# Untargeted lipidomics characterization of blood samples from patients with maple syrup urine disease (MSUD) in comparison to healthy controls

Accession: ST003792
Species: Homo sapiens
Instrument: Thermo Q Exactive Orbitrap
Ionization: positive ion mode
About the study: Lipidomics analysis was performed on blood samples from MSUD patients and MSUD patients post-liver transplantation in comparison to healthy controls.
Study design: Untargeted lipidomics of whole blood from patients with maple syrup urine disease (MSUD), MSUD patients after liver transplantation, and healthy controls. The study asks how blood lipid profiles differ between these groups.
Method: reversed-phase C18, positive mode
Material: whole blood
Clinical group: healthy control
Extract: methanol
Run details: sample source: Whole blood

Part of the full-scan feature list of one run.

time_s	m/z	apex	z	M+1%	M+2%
87	790.5876	1.0e5	1	32	-
87	680.3772	8.2e4	-	-	-
87	666.3603	7.2e4	-	-	-
87	175.0900	3.8e4	-	-	-
87	537.1658	3.4e4	-	-	-
88	828.5369	3.1e5	1	43	-
88	473.3735	2.5e5	-	-	-
88	1079.5917	2.5e5	1	52	-
88	538.3138	2.1e5	-	-	-
88	492.2488	2.1e5	-	-	-
88	734.2505	1.9e5	1	44	-
88	746.5614	1.8e5	1	35	-
88	1053.5786	1.8e5	1	52	-
88	314.2766	9.7e4	-	-	-
88	282.2789	7.3e4	-	-	-
88	1119.5869	5.3e4	-	-	-
88	888.6055	5.2e4	-	-	-
88	704.4123	4.1e4	-	-	-
88	758.2216	3.0e4	-	-	-
88	678.3968	2.9e4	-	-	-
89	402.3576	2.6e5	1	26	-
89	702.5358	2.0e5	-	-	-
89	1137.5243	1.6e5	-	-	-
89	284.3310	1.4e5	-	-	-
89	682.3913	1.2e5	-	-	-
89	424.3630	1.0e5	-	-	-
89	722.4590	9.7e4	1	63	-
89	540.3018	6.8e4	-	-	-
89	622.3715	5.1e4	-	-	-
89	868.5064	4.8e4	-	-	-
89	281.2474	4.3e4	-	-	-
89	934.5270	3.7e4	-	-	-
89	850.5180	3.5e4	-	-	-
89	205.0860	3.3e4	-	-	-
89	369.1245	3.2e4	-	-	-
90	658.5094	2.6e5	1	42	-
90	636.3868	1.4e5	-	-	-
90	708.4080	1.1e5	-	-	-
90	293.2472	1.1e5	-	-	-
90	326.3780	1.0e5	-	-	-
90	521.4201	9.7e4	1	52	-
90	1077.5800	9.4e4	-	-	-
90	694.3922	7.0e4	-	-	-
90	539.4304	6.5e4	-	-	-
90	302.3052	6.4e4	-	-	-
90	277.2160	6.3e4	-	-	-
90	215.1252	5.0e4	-	-	-
90	380.3369	4.9e4	-	-	-
90	720.4438	4.5e4	-	-	-
90	662.4028	3.7e4	-	-	-
90	706.3926	3.5e4	-	-	-
92	614.4835	3.1e5	1	35	-
92	309.2423	2.5e5	1	22	-
92	620.3918	1.8e5	-	-	-
92	572.3707	1.7e5	-	-	-
92	680.4491	1.6e5	1	36	-
92	566.3454	1.4e5	-	-	-
92	286.3104	1.4e5	-	-	-
92	264.1448	4.8e4	-	-	-
92	870.5139	3.6e4	-	-	-
93	570.4572	3.3e5	1	33	-
93	342.3366	2.2e5	-	-	-
93	462.2977	1.9e5	-	-	-
93	690.4325	1.4e5	-	-	-
93	518.2648	1.4e5	-	-	-
93	445.3095	1.3e5	-	-	-
93	574.8668	1.3e5	-	-	-
93	650.3660	1.2e5	-	-	-
93	503.3331	7.5e4	-	-	-
93	1139.6557	4.4e4	-	-	-
93	1103.5930	3.2e4	-	-	-
93	327.0778	2.5e4	-	-	-
93	166.0515	2.3e4	-	-	-
94	526.4310	3.6e5	1	32	-
94	388.2879	3.1e5	1	22	-
94	578.3453	2.7e5	1	32	-
94	666.3973	1.9e5	-	-	-
94	552.3056	8.7e4	-	-	-
94	475.3906	6.9e4	-	-	-
94	1165.6645	5.9e4	-	-	-
94	890.6206	4.2e4	-	-	-
94	664.3826	3.6e4	-	-	-
94	591.3859	3.5e4	-	-	-
94	476.3582	2.8e4	-	-	-
96	397.3101	1.8e5	-	-	-
96	706.4642	1.5e5	1	45	-
96	303.2318	1.5e5	-	-	-
96	692.4492	1.3e5	1	50	-
96	1165.5948	1.2e5	-	-	-
96	1163.6555	1.0e5	-	-	-
96	568.4086	5.5e4	-	-	-
96	592.3616	5.1e4	-	-	-
96	853.5392	4.0e4	-	-	-
96	746.4595	3.4e4	-	-	-
96	140.0681	3.1e4	-	-	-
97	376.3185	2.0e5	-	-	-
97	678.3976	1.2e5	-	-	-
97	722.4238	4.2e4	-	-	-
97	343.1539	2.9e4	-	-	-
98	562.8345	3.5e5	-	-	-
98	368.3523	2.3e5	-	-	-
98	506.3245	1.3e5	-	-	-
98	690.3973	1.3e5	-	-	-
98	360.3624	1.3e5	-	-	-
98	317.2475	1.3e5	-	-	-
98	583.3406	1.2e5	-	-	-
98	916.5172	1.1e5	1	55	-
98	402.3038	7.5e4	-	-	-
98	381.3151	5.0e4	-	-	-
98	675.5070	4.5e4	-	-	-
98	463.1299	3.8e4	-	-	-
98	228.2322	3.6e4	-	-	-
98	373.3225	2.9e4	-	-	-
100	438.3787	3.2e5	1	26	-
100	217.1046	2.0e5	-	-	-
100	606.4126	1.6e5	-	-	-
100	251.0467	9.8e4	-	-	-
100	494.3245	7.3e4	-	-	-
100	582.3762	6.4e4	-	-	-
100	561.3057	6.2e4	-	-	-
100	660.4229	6.0e4	-	-	-
100	311.1040	5.5e4	-	-	-
100	399.3080	4.8e4	-	-	-
100	263.2368	4.2e4	-	-	-
100	450.2773	4.2e4	-	-	-
100	261.1805	3.4e4	-	-	-
100	229.1437	2.8e4	-	-	-
100	156.1495	2.6e4	-	-	-
100	139.0948	2.5e4	-	-	-
101	311.2578	3.4e5	-	-	-
101	394.3527	2.3e5	1	24	-
101	606.3770	2.0e5	1	37	-
101	494.3601	1.7e5	-	-	-
101	1121.6044	1.6e5	1	61	-
101	628.4986	1.3e5	-	-	-
101	273.1671	1.2e5	-	-	-
101	694.4277	9.7e4	-	-	-
101	377.3259	9.2e4	-	-	-
101	604.3620	8.1e4	-	-	-
101	672.5258	7.5e4	-	-	-
101	684.3958	6.6e4	-	-	-
101	459.3079	5.1e4	-	-	-
101	778.4852	5.0e4	-	-	-
101	473.2648	5.0e4	-	-	-
101	415.2820	4.6e4	-	-	-
101	371.2555	4.3e4	-	-	-
101	295.2630	4.0e4	-	-	-
101	1137.5956	4.0e4	-	-	-
101	421.2247	3.4e4	-	-	-
101	480.1567	3.1e4	-	-	-
101	328.3209	2.9e4	-	-	-
102	531.2739	2.9e5	-	-	-
102	618.3779	2.1e5	-	-	-
102	662.4387	1.9e5	1	35	-
102	562.3501	1.9e5	-	-	-
102	350.3263	1.2e5	-	-	-
102	632.3921	9.8e4	-	-	-
102	355.2821	6.8e4	-	-	-
102	608.4283	5.8e4	-	-	-
102	369.2995	4.9e4	-	-	-
102	371.1012	3.9e4	-	-	-
102	331.2092	3.2e4	-	-	-
102	227.1278	3.2e4	-	-	-
104	496.3760	1.7e5	-	-	-
104	678.4330	1.1e5	-	-	-
104	584.4730	1.1e5	-	-	-
104	672.4209	9.9e4	-	-	-
104	733.5482	7.7e4	-	-	-
104	730.4656	4.9e4	-	-	-
105	399.3256	2.7e5	1	37	-
105	341.3047	2.2e5	-	-	-
105	689.5225	2.0e5	-	-	-
105	540.4469	1.7e5	1	45	-
105	300.2894	1.2e5	-	-	-
105	634.4440	1.1e5	-	-	-
105	610.4084	9.3e4	-	-	-
105	664.4184	7.7e4	-	-	-
105	908.5100	6.7e4	-	-	-
105	686.4386	6.6e4	-	-	-
105	872.4911	5.9e4	-	-	-
105	311.2943	4.9e4	-	-	-
105	241.0860	4.3e4	-	-	-
105	255.2317	4.0e4	-	-	-
105	171.1019	3.9e4	-	-	-
105	239.1278	3.8e4	-	-	-
105	195.1380	3.5e4	-	-	-
106	1105.6109	3.2e5	1	53	28
106	676.4542	2.3e5	1	47	-
106	676.4162	2.2e5	-	-	-
106	918.5327	1.9e5	1	46	-
106	496.4202	1.9e5	1	34	-
106	644.3904	1.8e5	-	-	-
106	588.3652	1.6e5	-	-	-
106	890.5007	1.5e5	1	53	-
106	718.4285	1.2e5	-	-	-
106	333.2997	8.4e4	-	-	-
106	844.4975	8.2e4	-	-	-
106	856.4959	7.7e4	-	-	-
106	914.5016	5.8e4	-	-	-
106	984.5656	5.3e4	-	-	-
106	934.5284	5.1e4	-	-	-
106	611.1845	5.0e4	-	-	-
106	760.4752	4.8e4	-	-	-
106	402.3214	4.6e4	-	-	-
106	246.1699	3.8e4	-	-	-
106	306.3001	3.4e4	-	-	-
107	590.3808	2.3e5	1	43	-
107	920.5483	1.8e5	1	42	-
107	634.4080	1.7e5	1	37	-
107	698.5197	1.5e5	1	37	-
107	420.3318	1.4e5	-	-	-
107	636.4225	1.4e5	-	-	-
107	720.4440	1.2e5	-	-	-
107	762.4911	1.2e5	-	-	-
107	847.5150	8.4e4	-	-	-
107	739.5450	7.8e4	-	-	-
107	747.5634	7.4e4	-	-	-
107	748.4752	5.4e4	-	-	-
107	151.0965	5.4e4	-	-	-
107	933.5315	4.6e4	-	-	-
107	289.2735	4.2e4	-	-	-
107	171.1380	4.0e4	-	-	-
107	202.1802	3.7e4	-	-	-
107	173.0783	3.4e4	-	-	-
107	193.1435	2.9e4	-	-	-
109	592.3972	3.6e5	-	-	-
109	550.3863	3.3e5	-	-	-
109	968.5703	2.6e5	1	41	-
109	452.3941	1.7e5	1	30	-
109	864.6057	1.4e5	1	50	-
109	951.5410	9.9e4	-	-	-
109	818.4808	7.4e4	-	-	-
109	680.4527	7.1e4	-	-	-
109	646.4074	6.8e4	-	-	-
109	251.2004	5.8e4	-	-	-
110	898.5058	2.0e5	1	48	-
110	718.4636	1.3e5	-	-	-
110	904.6006	1.3e5	-	-	-
110	653.5460	7.5e4	-	-	-
110	890.5372	6.8e4	-	-	-
110	312.3623	6.0e4	-	-	-
110	857.4992	3.8e4	-	-	-
111	508.3398	3.5e5	1	36	-
111	412.3896	3.3e5	-	-	-
111	868.5324	3.1e5	-	-	-
111	802.4856	2.7e5	-	-	-
111	903.5414	2.6e5	-	-	-
111	820.4959	2.5e5	1	42	-
111	822.5476	2.1e5	1	59	-
111	336.3259	1.6e5	-	-	-
111	720.4806	1.1e5	1	54	-
111	408.3682	1.1e5	-	-	-
111	376.3185	9.7e4	-	-	-
111	617.4749	8.0e4	-	-	-
111	604.3974	7.8e4	-	-	-
111	872.5270	7.6e4	1	57	-
111	577.4825	6.5e4	-	-	-
111	674.4383	4.5e4	-	-	-
111	596.4958	4.2e4	-	-	-
111	855.5192	3.9e4	-	-	-
112	884.5282	3.3e5	1	55	-
112	314.3416	3.0e5	-	-	-
112	385.3787	2.1e5	-	-	-
112	732.4799	1.8e5	-	-	-
112	370.3680	1.5e5	-	-	-
112	612.5196	1.3e5	1	51	-
112	826.4847	6.1e4	-	-	-
112	297.2900	6.1e4	-	-	-
112	774.4918	5.0e4	-	-	-
112	478.3318	4.7e4	-	-	-
112	364.3419	4.1e4	-	-	-
112	230.2479	3.9e4	-	-	-
114	538.3870	3.0e5	-	-	-
114	762.5274	2.8e5	1	50	-
115	705.4695	3.5e5	1	49	-
115	764.5065	1.6e5	1	41	-
115	554.1761	1.3e5	1	37	-
115	435.2644	1.2e5	-	-	-
115	946.7039	1.1e5	-	-	-
115	917.5374	8.5e4	-	-	-
115	704.4847	8.0e4	-	-	-
115	727.4531	7.2e4	-	-	-
115	954.5870	6.2e4	-	-	-
115	784.4752	5.7e4	-	-	-
115	990.7304	5.6e4	-	-	-
115	371.1014	5.4e4	-	-	-
116	172.1155	2.4e5	-	-	-
116	190.1260	1.9e5	-	-	-
116	858.6472	1.7e5	-	-	-
116	690.4717	1.6e5	-	-	-
116	578.3820	1.4e5	-	-	-
116	580.3975	1.3e5	-	-	-
116	902.6760	1.3e5	1	51	-
116	349.2374	1.0e5	-	-	-
116	232.1732	6.7e4	-	-	-
116	377.2114	5.4e4	-	-	-
116	822.4919	5.0e4	-	-	-
116	261.1307	4.3e4	-	-	-
118	369.3839	2.3e5	-	-	-
118	888.6054	2.2e5	1	60	-
118	308.2948	1.7e5	-	-	-
118	952.5753	1.5e5	1	59	-
118	713.4750	1.3e5	-	-	-
118	692.4857	1.1e5	-	-	-
118	731.4844	8.7e4	-	-	-
118	228.1959	3.5e4	-	-	-
118	213.1485	3.2e4	-	-	-
119	882.5111	2.4e5	1	60	-
119	814.6222	2.0e5	-	-	-
119	890.6208	1.7e5	1	47	-
119	606.4129	1.3e5	-	-	-
119	810.4895	1.3e5	1	52	-
119	803.4889	1.2e5	-	-	-
119	534.3557	9.2e4	-	-	-
119	900.5948	8.9e4	-	-	-
119	857.5351	7.4e4	-	-	-
119	299.2580	6.0e4	-	-	-
119	317.2686	5.7e4	-	-	-
120	399.3256	2.8e5	1	29	-
120	417.3363	2.8e5	-	-	-
120	770.5984	2.8e5	1	43	-
120	859.6522	2.2e5	1	46	-
120	706.5014	2.1e5	-	-	-
120	614.5350	1.3e5	1	50	-
120	840.5005	1.2e5	-	-	-
120	648.4229	9.6e4	-	-	-
120	616.3965	7.2e4	-	-	-
120	935.5453	6.2e4	-	-	-
120	752.4850	6.1e4	-	-	-
120	656.5308	5.9e4	-	-	-
120	597.5090	5.9e4	-	-	-
121	726.5722	3.3e5	1	42	-
121	195.1227	1.8e5	-	-	-
121	1147.9187	1.5e5	1	78	-
121	838.5199	1.4e5	1	47	-
121	744.4806	8.5e4	-	-	-
121	283.2629	5.5e4	-	-	-
121	895.5526	5.3e4	-	-	-
123	802.5218	2.4e5	-	-	-
123	848.5269	2.2e5	1	36	-
123	328.3209	1.2e5	-	-	-
123	898.5796	1.1e5	1	54	-
123	618.4124	9.1e4	-	-	-
123	568.4770	7.3e4	-	-	-
123	385.2346	7.1e4	-	-	-
123	728.4848	6.5e4	-	-	-
123	168.1747	5.3e4	-	-	-
123	892.6351	5.0e4	-	-	-
124	840.5366	2.8e5	1	59	-
124	818.5154	2.4e5	1	51	-
124	858.5479	2.4e5	1	47	-
124	896.5644	1.9e5	1	47	-
124	794.4956	1.8e5	1	51	-
124	630.4115	1.4e5	-	-	-
124	824.5066	1.4e5	1	49	-
124	850.5780	1.2e5	-	-	-
124	784.5111	9.8e4	1	56	-
124	857.6346	9.2e4	-	-	-
124	768.4807	8.7e4	-	-	-
124	756.4819	8.5e4	-	-	-
124	800.5058	7.0e4	-	-	-
124	524.4517	6.9e4	-	-	-
124	159.1128	6.8e4	-	-	-
124	269.2473	6.2e4	-	-	-
124	755.4810	5.9e4	-	-	-
124	450.3575	4.5e4	-	-	-
124	228.2321	4.5e4	-	-	-
124	642.4124	4.2e4	-	-	-
124	901.5979	4.1e4	-	-	-
125	1405.7276	3.2e5	1	83	37
125	866.5144	1.6e5	1	49	-
125	758.4962	1.5e5	1	41	-
125	197.6371	1.5e5	-	-	-
125	936.5815	1.4e5	-	-	-
125	808.5094	1.3e5	1	32	-
125	902.6104	8.9e4	-	-	-
125	659.5139	5.6e4	-	-	-
127	815.6236	3.3e5	1	43	-
127	715.4904	2.8e5	1	55	-
127	671.4649	2.1e5	-	-	-
127	734.5015	9.6e4	-	-	-
127	340.3936	8.8e4	-	-	-
127	175.0899	5.0e4	-	-	-
127	137.0961	3.8e4	-	-	-
128	860.5624	3.0e5	1	45	15
128	688.4909	1.6e5	-	-	-
128	409.1830	1.1e5	-	-	-
128	634.4434	9.2e4	-	-	-
128	861.6640	7.6e4	-	-	-
128	573.4878	6.6e4	-	-	-
128	172.1525	5.5e4	-	-	-
128	185.0573	4.1e4	-	-	-
129	506.4415	3.3e5	1	30	-
129	690.4706	2.6e5	-	-	-
129	880.5686	2.0e5	1	46	-
129	882.5827	1.9e5	1	38	-
129	628.1946	1.9e5	-	-	-
129	854.5216	1.6e5	-	-	-
129	884.5986	1.1e5	1	53	-
129	377.2684	7.1e4	-	-	-
